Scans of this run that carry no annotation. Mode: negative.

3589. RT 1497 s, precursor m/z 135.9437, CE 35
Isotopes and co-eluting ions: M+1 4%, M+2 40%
mz = [109.941, 135.944]
ab = [100, 69]

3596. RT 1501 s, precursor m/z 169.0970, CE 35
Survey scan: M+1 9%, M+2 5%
mz = [169.097, 71.012, 125.096, 140.070, 142.122, 82.028, 83.082]
ab = [100, 5, 4, 3, 2, 2, 2]

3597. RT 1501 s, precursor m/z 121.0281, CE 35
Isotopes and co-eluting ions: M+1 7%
mz = [121.028, 94.991, 93.033, 79.956, 82.926, 69.958]
ab = [100, 35, 25, 11, 9, 8]

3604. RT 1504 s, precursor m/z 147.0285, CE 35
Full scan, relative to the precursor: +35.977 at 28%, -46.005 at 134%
mz = [147.028, 99.091, 87.007, 92.993]
ab = [100, 60, 56, 55]

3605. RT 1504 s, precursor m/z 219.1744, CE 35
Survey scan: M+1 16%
mz = [219.175, 219.084, 219.140, 219.253, 219.218, 219.116, 219.212]
ab = [100, 1, 1, 1, 1, 1, 1]

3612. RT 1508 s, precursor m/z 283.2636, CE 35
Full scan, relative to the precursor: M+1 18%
mz = [283.263, 166.054]
ab = [100, 2]

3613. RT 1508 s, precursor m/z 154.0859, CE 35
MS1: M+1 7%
mz = [154.086, 127.026, 127.075, 82.884, 50.078]
ab = [100, 7, 7, 5, 4]

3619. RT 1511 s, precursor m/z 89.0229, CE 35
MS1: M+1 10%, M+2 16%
mz = [89.023, 73.010, 71.012, 59.013]
ab = [100, 5, 5, 3]

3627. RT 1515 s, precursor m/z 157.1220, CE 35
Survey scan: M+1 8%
mz = [157.122, 113.059, 90.970, 114.958, 79.956, 99.044, 52.030, 55.983]
ab = [100, 11, 4, 3, 3, 2, 2, 2]

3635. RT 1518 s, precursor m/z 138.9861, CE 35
mz = [113.934, 78.958, 73.028, 114.069]
ab = [100, 82, 51, 25]

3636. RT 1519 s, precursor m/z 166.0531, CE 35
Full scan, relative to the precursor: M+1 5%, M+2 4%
mz = [166.053, 79.956, 68.994, 80.964]
ab = [100, 36, 6, 3]

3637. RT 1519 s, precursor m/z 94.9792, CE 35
mz = [76.969, 94.979]
ab = [100, 58]

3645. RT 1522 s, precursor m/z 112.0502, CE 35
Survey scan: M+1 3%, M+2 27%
mz = [112.050, 68.994, 67.065, 99.984]
ab = [100, 43, 4, 4]

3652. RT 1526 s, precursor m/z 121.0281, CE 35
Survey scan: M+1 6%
mz = [121.028, 94.991, 93.033, 75.987]
ab = [100, 39, 23, 9]

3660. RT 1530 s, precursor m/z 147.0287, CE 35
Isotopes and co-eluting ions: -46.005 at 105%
mz = [147.028, 63.987, 53.071]
ab = [100, 45, 44]

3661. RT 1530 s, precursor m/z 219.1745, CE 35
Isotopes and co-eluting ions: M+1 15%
mz = [219.175, 219.263, 219.115, 219.209, 219.131, 219.097]
ab = [100, 1, 1, 1, 1, 1]

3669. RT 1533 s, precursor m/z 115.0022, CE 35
mz = [71.012, 68.994, 115.002, 71.049, 59.012]
ab = [100, 12, 8, 8, 4]

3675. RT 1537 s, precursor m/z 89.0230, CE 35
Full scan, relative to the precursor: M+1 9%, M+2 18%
mz = [89.023, 73.010, 78.034, 82.073, 62.073, 52.952]
ab = [100, 5, 3, 3, 2, 2]

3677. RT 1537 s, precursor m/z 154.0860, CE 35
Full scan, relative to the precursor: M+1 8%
mz = [154.086, 110.059, 127.025, 85.003, 127.075]
ab = [100, 8, 8, 8, 6]

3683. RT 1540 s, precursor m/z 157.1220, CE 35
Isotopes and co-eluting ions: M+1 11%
mz = [157.122, 113.059, 90.970, 134.972, 122.092]
ab = [100, 14, 4, 3, 3]

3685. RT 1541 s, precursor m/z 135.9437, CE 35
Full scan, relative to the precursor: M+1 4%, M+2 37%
mz = [109.941, 135.944]
ab = [100, 73]

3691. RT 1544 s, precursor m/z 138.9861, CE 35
mz = [113.934, 78.957, 73.028, 59.897]
ab = [100, 58, 23, 14]

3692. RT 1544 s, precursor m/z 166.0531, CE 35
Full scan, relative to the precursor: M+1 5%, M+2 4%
mz = [166.053, 79.956, 68.994, 80.964, 122.966]
ab = [100, 34, 5, 3, 1]

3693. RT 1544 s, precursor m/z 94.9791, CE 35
mz = [76.969, 94.979]
ab = [100, 60]

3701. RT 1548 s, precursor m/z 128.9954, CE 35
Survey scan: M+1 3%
mz = [128.995, 58.992, 68.994, 85.028, 85.064, 100.982]
ab = [100, 79, 76, 8, 3, 2]

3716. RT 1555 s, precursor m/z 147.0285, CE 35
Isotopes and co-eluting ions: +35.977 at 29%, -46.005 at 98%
mz = [147.028, 76.081, 59.013, 110.905]
ab = [100, 77, 72, 64]

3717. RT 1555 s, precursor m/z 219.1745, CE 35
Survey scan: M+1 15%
mz = [219.175, 219.089, 219.209, 219.131, 219.248, 219.272]
ab = [100, 1, 1, 1, 1, 1]

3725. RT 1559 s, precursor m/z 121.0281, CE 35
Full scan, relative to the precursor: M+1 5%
mz = [121.028, 94.992, 93.033, 85.895]
ab = [100, 32, 23, 9]

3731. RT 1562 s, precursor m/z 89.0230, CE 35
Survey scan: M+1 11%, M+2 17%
mz = [89.023, 71.012, 87.008, 73.010, 78.042]
ab = [100, 5, 4, 4, 3]

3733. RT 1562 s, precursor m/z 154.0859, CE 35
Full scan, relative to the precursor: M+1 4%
mz = [154.086, 127.025, 85.003, 151.880, 136.989, 92.980, 71.102]
ab = [100, 14, 8, 7, 7, 7, 5]

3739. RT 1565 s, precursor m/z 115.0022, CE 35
mz = [71.012, 68.994, 71.049, 115.002, 59.984]
ab = [100, 17, 15, 9, 5]

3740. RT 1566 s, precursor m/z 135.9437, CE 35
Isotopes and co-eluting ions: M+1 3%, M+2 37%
mz = [109.941, 135.944]
ab = [100, 72]

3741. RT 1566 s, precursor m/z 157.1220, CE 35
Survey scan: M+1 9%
mz = [157.122, 113.060, 90.970, 113.095, 76.915]
ab = [100, 13, 7, 3, 2]

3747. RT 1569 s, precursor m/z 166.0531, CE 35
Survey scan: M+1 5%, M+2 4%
mz = [166.053, 79.956, 68.994, 80.964, 122.966]
ab = [100, 36, 6, 3, 1]

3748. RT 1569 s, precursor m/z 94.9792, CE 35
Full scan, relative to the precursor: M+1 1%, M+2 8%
mz = [76.969, 94.979]
ab = [100, 69]

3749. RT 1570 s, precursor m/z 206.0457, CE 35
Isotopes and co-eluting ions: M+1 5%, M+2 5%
mz = [166.053, 79.956]
ab = [100, 6]

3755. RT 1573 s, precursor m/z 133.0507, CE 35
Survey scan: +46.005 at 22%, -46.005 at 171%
mz = [133.051, 86.042]
ab = [100, 10]

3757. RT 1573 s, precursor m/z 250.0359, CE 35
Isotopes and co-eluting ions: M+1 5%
mz = [166.053]
ab = [100]

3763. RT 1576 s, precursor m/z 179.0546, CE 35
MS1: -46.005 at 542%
mz = [179.055, 87.007, 161.044, 92.958]
ab = [100, 85, 71, 60]

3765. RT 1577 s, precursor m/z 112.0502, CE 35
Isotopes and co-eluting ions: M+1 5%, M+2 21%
mz = [112.050, 68.994, 82.945, 55.116, 84.349]
ab = [100, 24, 4, 4, 3]

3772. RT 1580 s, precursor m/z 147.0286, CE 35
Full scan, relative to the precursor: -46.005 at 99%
mz = [91.242, 83.453, 72.465, 108.632, 62.249, 83.458, 98.770]
ab = [100, 94, 88, 80, 80, 78, 75]

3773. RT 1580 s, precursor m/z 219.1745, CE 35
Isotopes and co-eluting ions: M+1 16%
mz = [219.174, 219.209, 219.082, 219.255, 219.130, 219.116]
ab = [100, 1, 1, 1, 1, 1]

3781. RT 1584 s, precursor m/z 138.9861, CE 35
mz = [78.957, 113.934, 80.806, 73.028, 106.467, 119.688, 79.564, 65.223]
ab = [100, 49, 26, 24, 23, 22, 21, 20]

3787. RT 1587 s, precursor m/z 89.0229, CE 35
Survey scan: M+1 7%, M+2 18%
mz = [89.023, 73.010, 53.989]
ab = [100, 4, 3]

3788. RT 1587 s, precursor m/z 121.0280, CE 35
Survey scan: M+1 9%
mz = [121.028, 94.992, 93.033, 52.977]
ab = [100, 21, 17, 8]

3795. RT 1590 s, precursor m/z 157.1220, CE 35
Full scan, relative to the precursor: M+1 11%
mz = [157.122, 113.059, 90.970, 95.074, 89.038, 118.950]
ab = [100, 14, 6, 3, 2, 2]

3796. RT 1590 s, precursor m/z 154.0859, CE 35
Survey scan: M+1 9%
mz = [154.086, 127.025, 83.078, 85.003]
ab = [100, 16, 8, 7]

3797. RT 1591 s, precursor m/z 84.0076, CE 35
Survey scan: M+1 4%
mz = [56.503, 65.368, 51.628]
ab = [100, 98, 94]

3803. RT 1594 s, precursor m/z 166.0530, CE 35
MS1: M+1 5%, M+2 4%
mz = [166.053, 79.956, 68.994, 80.964]
ab = [100, 40, 6, 3]

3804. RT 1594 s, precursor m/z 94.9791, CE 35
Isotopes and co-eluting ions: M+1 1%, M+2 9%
mz = [76.969, 94.979]
ab = [100, 68]

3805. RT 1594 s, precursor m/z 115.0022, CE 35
mz = [71.012, 68.994, 115.002, 71.049]
ab = [100, 14, 13, 8]

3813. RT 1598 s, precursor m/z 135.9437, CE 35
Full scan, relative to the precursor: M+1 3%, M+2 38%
mz = [109.941, 135.944]
ab = [100, 71]

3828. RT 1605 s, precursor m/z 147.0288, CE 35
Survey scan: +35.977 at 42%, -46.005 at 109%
mz = [147.028, 87.007, 122.044, 118.111, 111.978, 72.103]
ab = [100, 55, 49, 47, 42, 42]

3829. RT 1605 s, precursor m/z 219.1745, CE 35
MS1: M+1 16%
mz = [219.175, 219.139, 219.255, 219.220, 219.081, 219.116]
ab = [100, 1, 1, 1, 1, 1]

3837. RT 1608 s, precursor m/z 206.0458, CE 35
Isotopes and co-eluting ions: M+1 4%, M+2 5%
mz = [166.053, 79.956]
ab = [100, 6]

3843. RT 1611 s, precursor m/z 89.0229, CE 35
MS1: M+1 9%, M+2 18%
mz = [89.023, 53.377, 53.914, 60.339, 61.683]
ab = [100, 4, 3, 3, 3]

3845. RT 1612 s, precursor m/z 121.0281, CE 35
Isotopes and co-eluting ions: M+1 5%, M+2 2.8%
mz = [121.028, 93.033, 79.956, 94.992]
ab = [100, 17, 16, 11]

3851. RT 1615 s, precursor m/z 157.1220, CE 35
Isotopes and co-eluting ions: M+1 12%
mz = [157.122, 113.059, 90.970, 67.905, 53.907]
ab = [100, 13, 8, 3, 3]

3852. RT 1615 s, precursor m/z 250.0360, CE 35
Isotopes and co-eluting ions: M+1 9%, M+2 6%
mz = [166.053, 79.956]
ab = [100, 3]

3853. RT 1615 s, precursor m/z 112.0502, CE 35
mz = [112.050, 68.994, 95.969, 57.084]
ab = [100, 22, 3, 3]

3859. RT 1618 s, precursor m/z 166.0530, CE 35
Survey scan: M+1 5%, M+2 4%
mz = [166.053, 79.956, 68.994, 80.964, 122.966]
ab = [100, 35, 5, 3, 1]

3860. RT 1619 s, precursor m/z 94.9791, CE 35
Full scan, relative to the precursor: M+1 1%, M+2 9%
mz = [76.969, 94.979]
ab = [100, 76]

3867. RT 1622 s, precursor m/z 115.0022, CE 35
mz = [71.012, 71.049, 115.002, 98.967, 59.012, 73.039]
ab = [100, 9, 7, 4, 3, 3]

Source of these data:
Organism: Mus musculus
MS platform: Thermo Q Exactive Orbitrap
Preparation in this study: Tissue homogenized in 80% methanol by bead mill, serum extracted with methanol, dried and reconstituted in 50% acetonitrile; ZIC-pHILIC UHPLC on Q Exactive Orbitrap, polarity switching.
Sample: treatment: 13C-glucose infusion of dam for 3 hours; time: embryonic day 15; material: fetal brain; health: diabetic pregnancy (hyperglycemic); genotype: Akita diabetic dam
Study: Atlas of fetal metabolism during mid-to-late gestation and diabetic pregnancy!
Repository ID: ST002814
